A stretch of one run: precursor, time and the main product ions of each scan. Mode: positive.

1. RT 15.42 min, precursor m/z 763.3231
dominant: 413.127	529.233	530.222	547.270	681.373	682.329
intermediate: 414.156	531.209	543.282	545.321	546.285	548.235	549.312	680.760	683.365	758.429
minor: 643.394	663.345

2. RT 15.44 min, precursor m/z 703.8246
dominant: 371.080	388.995	418.873	419.915	449.009	495.119	503.087	530.307	531.278	551.209	563.363	569.304	621.186	659.509	660.407	684.441	685.433	686.443

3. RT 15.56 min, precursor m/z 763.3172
dominant: 413.213	529.215	530.340	532.304	546.233	548.311	575.240	622.546	633.303	643.441	682.402	682.991	683.366	732.397	761.501
intermediate: 480.179	505.208	687.678

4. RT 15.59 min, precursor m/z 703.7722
dominant: 274.960	503.173	563.277	607.117	621.380	622.398	623.190	661.509	685.321
intermediate: 407.147	414.178	415.036	447.928	471.067	475.081	482.243	504.056	569.282

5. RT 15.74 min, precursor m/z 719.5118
dominant: 268.959	355.772	397.021	397.213	410.960	435.963	462.973	463.190	488.094	498.116	499.191	561.523	577.323	579.490	599.521	636.209	701.272	717.598

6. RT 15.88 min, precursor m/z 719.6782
dominant: 266.928	270.897	281.103	283.960	377.025	459.085	462.053	463.035	464.116	505.111	519.336	577.455	589.397	596.335	661.459	683.397	700.410	701.428

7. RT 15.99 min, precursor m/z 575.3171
dominant: 494.161	538.381	556.414	557.282	573.342
intermediate: 259.112	280.009	280.222	315.042	333.042	392.998	393.946	413.242	443.116	497.178	528.303	539.334	559.247

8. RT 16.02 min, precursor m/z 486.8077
dominant: 203.960	208.897	229.834	256.991	291.117	305.078	318.866	356.085	379.971	405.678	407.053	423.272	439.177	469.118	470.147
intermediate: 149.084	305.959	359.084

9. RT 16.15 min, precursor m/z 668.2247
dominant: 586.358	587.317
intermediate: 588.348

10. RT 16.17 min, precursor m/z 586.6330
dominant: 474.174	475.168	530.240	531.207
minor: 476.227	532.226

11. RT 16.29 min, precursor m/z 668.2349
dominant: 586.341	587.334	588.322
intermediate: 531.361
minor: 434.971	557.115	581.209	589.329	623.248	650.245	666.417

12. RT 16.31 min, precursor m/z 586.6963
dominant: 474.135	475.137	530.212	531.307
intermediate: 476.064	506.195	567.845
minor: 371.903	373.834	374.741	378.055	418.210	473.022	503.084	504.072	528.490	568.327	570.094

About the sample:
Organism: Fungi
Acquired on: amaZon X
Preparation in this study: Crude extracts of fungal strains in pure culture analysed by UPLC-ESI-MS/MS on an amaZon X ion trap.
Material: crude extract of pure fungal culture
Setting: root endosphere isolate
Method: UPLC-ESI-MS/MS, amaZon X
Study: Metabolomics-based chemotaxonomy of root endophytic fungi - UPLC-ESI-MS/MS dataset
